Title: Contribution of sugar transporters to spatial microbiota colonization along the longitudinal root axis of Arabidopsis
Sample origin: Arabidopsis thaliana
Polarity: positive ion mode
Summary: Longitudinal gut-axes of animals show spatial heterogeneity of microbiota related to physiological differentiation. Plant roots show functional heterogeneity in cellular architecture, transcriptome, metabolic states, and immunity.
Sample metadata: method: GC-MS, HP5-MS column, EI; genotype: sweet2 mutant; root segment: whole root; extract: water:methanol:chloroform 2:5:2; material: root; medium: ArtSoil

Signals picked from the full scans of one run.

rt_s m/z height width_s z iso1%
667 137.0 3.4e3 2 - -
667 67.0 2.7e3 2 - -
667 89.0 2.3e3 3 - -
667 91.0 2.2e3 2 - -
667 228.0 2.1e3 2 - -
667 129.0 1.5e4 2 - -
667 229.1 1.3e4 2 1 24
667 109.1 1.2e4 2 - -
667 96.1 9.8e3 2 - -
667 132.0 8.2e3 2 - -
667 72.1 8.2e3 2 - -
667 201.1 7.3e3 2 1 16
667 173.1 6.6e3 2 - -
667 214.1 6.2e3 2 - -
667 121.1 6.0e3 2 1 13
667 70.1 5.7e3 2 - -
667 71.1 5.4e3 2 - -
667 87.1 5.0e3 2 - -
667 116.0 4.2e3 2 - -
667 126.0 4.1e3 2 - -
667 115.1 4.1e3 2 - -
667 61.0 3.3e3 2 1 12
667 185.0 3.3e3 2 - -
667 81.1 3.1e3 2 - -
667 101.0 2.9e3 2 - -
667 110.0 2.4e3 2 - -
667 227.1 2.3e3 2 - -
667 105.0 2.1e3 3 - -
667 172.0 3.3e3 2 - -
668 191.1 1.3e4 2 1 20
668 244.1 2.6e3 2 - -
669 142.1 6.7e3 2 - -
669 86.0 2.1e3 2 - -
669 146.1 3.0e3 4 - -
669 102.0 2.5e3 2 - -
669 268.0 2.5e3 2 - -
669 289.1 2.2e3 1 - -
669 267.0 5.4e3 2 - -
669 369.1 2.6e3 2 1 28
670 349.1 2.5e3 2 1 29
670 205.0 2.6e3 2 1 24
670 217.0 4.1e3 2 - -
671 221.0 2.6e3 3 - -
672 114.0 2.9e3 2 - -
672 306.1 2.2e3 1 - -
673 143.0 3.7e3 3 - -
674 176.1 1.3e4 2 1 18
674 128.0 6.6e3 2 - -
674 348.1 3.4e3 1 - -
675 160.0 2.4e3 4 - -
675 117.0 1.4e4 2 - -
675 306.1 9.8e3 1 1 31
675 216.1 9.8e3 2 - -
675 292.1 5.8e3 2 - -
675 163.1 4.9e3 2 - -
675 70.0 4.9e3 3 - -
675 142.0 4.6e3 3 - -
675 245.0 3.3e3 2 - -
675 119.0 2.6e3 2 - -
675 118.0 2.4e3 3 - -
675 205.0 2.4e3 2 - -
675 191.0 2.2e3 2 - -
675 133.0 1.3e4 3 - -
675 334.1 5.8e3 1 1 37
675 172.0 4.5e3 2 - -
675 115.0 4.3e3 3 - -
675 132.0 4.1e3 3 - -
675 349.1 3.5e3 2 - -
675 244.0 3.0e3 2 - -
675 221.1 2.9e3 2 - -
675 135.0 2.3e3 3 - -
675 150.0 1.7e3 4 - -
676 99.0 2.5e3 3 - -
676 121.5 9.5e3 2 - -
676 228.1 4.2e3 2 - -
676 86.0 3.6e3 2 - -
676 113.0 2.7e3 3 - -
676 98.0 2.5e3 3 - -
676 93.6 2.4e3 2 - -
676 107.8 1.8e3 2 - -
676 140.0 8.5e3 2 - -
676 72.1 7.7e3 3 - -
676 154.1 5.5e3 2 - -
676 214.0 5.2e3 2 - -
676 273.1 3.1e3 2 - -
676 66.9 3.1e3 3 - -
676 141.0 2.7e3 3 - -
676 93.4 2.4e3 2 - -
676 107.3 2.4e3 2 - -
676 85.1 4.3e3 4 - -
676 112.0 3.5e3 2 - -
676 61.0 2.8e3 5 - -
676 83.0 2.2e3 4 - -
676 170.0 2.1e3 3 - -
677 222.0 2.5e3 2 - -
677 238.0 2.2e3 2 - -
677 237.1 5.9e3 2 - -
677 146.1 5.7e3 1 - -
677 129.0 4.1e3 5 - -
677 283.1 4.0e3 2 1 27
677 159.0 3.5e3 3 - -
677 186.1 9.1e3 2 1 18
677 173.1 3.2e3 2 - -
677 201.0 2.5e3 2 - -
677 276.1 8.3e3 2 1 21
677 116.0 2.5e3 5 - -
677 248.1 2.5e3 2 - -
677 198.0 2.0e3 2 - -
677 254.0 2.0e3 2 - -
677 297.1 2.5e3 2 1 26
677 224.0 2.1e3 2 - -
679 218.0 1.8e3 2 - -
680 86.0 1.5e4 2 - -
680 100.0 9.7e3 2 - -
680 142.0 8.2e3 2 - -
680 130.0 8.1e3 2 - -
680 144.3 3.9e3 2 - -
680 114.0 2.5e3 2 - -
680 87.0 2.4e3 3 - -
680 68.0 2.1e3 2 - -
680 216.1 1.1e4 2 - -
680 246.1 1.1e4 2 - -
680 143.0 1.0e4 2 - -
680 172.1 8.7e3 2 - -
680 133.0 6.7e3 2 - -
680 247.1 3.8e3 2 - -
680 217.0 3.7e3 2 - -
680 214.0 3.1e3 2 - -
680 102.0 2.0e3 2 - -
680 221.0 1.7e3 2 - -
680 71.1 4.2e3 3 - -
682 258.1 2.6e3 2 1 25
682 299.0 1.7e3 2 1 30
683 144.0 5.0e3 2 - -
683 111.1 1.4e4 2 1 12
683 139.1 1.1e4 2 1 15
683 109.1 9.0e3 2 - -
683 217.1 5.3e3 2 1 26
683 215.1 5.2e3 2 - -
683 201.1 3.4e3 2 - -
683 87.0 3.0e3 2 - -
683 185.0 2.4e3 3 - -
683 145.0 2.1e3 2 - -
683 121.0 2.0e3 2 - -
683 115.1 1.2e4 2 - -
683 143.0 1.1e4 2 - -
683 216.1 8.9e3 2 - -
683 132.1 7.2e3 2 - -
683 116.0 3.7e3 2 - -
683 96.1 3.6e3 2 - -
684 95.1 4.5e3 2 - -
684 129.0 3.4e3 3 - -
684 228.1 2.3e3 2 - -
684 257.1 2.1e3 2 - -
684 141.0 2.4e3 2 - -
684 314.1 1.1e4 2 1 30
684 171.0 3.8e3 2 - -
686 66.0 7.2e3 204 - -
687 329.1 2.1e3 1 - -
687 331.1 1.7e3 1 - -
687 330.1 3.9e3 1 - -
687 107.0 3.3e3 21 - -
687 175.1 3.4e3 2 - -
687 221.1 2.8e3 2 - -
687 135.0 2.1e3 4 - -
688 247.1 4.5e3 2 1 27
688 191.1 4.2e3 2 - -
688 128.0 3.2e3 3 - -
688 91.0 3.2e3 3 - -
688 205.1 2.9e3 2 - -
688 151.0 2.2e3 2 - -
688 179.0 2.1e3 2 - -
688 233.1 1.9e3 2 - -
688 207.1 7.3e3 2 1 23
688 81.0 2.0e3 3 - -
688 243.1 2.0e3 2 - -
689 120.0 2.6e3 2 - -
689 271.0 1.7e3 2 - -
689 245.0 2.2e3 2 - -
690 211.0 3.8e3 1 1 24
691 327.1 4.2e3 2 - -
691 328.1 1.9e3 1 - -
692 447.1 2.9e3 2 1 43
692 205.1 4.0e3 2 1 21
692 292.1 6.9e3 2 1 31
692 220.1 4.0e3 2 - -
692 217.1 3.5e3 2 - -
693 83.1 4.9e3 2 - -
693 317.1 2.1e3 2 1 22
693 231.0 2.8e3 2 - -
693 191.1 4.3e3 2 1 21
696 220.1 1.1e4 2 - -
696 218.1 9.5e3 2 - -
696 243.1 4.6e3 1 1 26
696 100.0 2.6e3 2 - -
697 281.0 2.1e3 2 - -
697 207.0 6.6e3 2 1 16
697 295.1 4.2e3 2 1 34
697 355.0 2.6e3 2 - -
697 267.0 1.9e3 3 - -
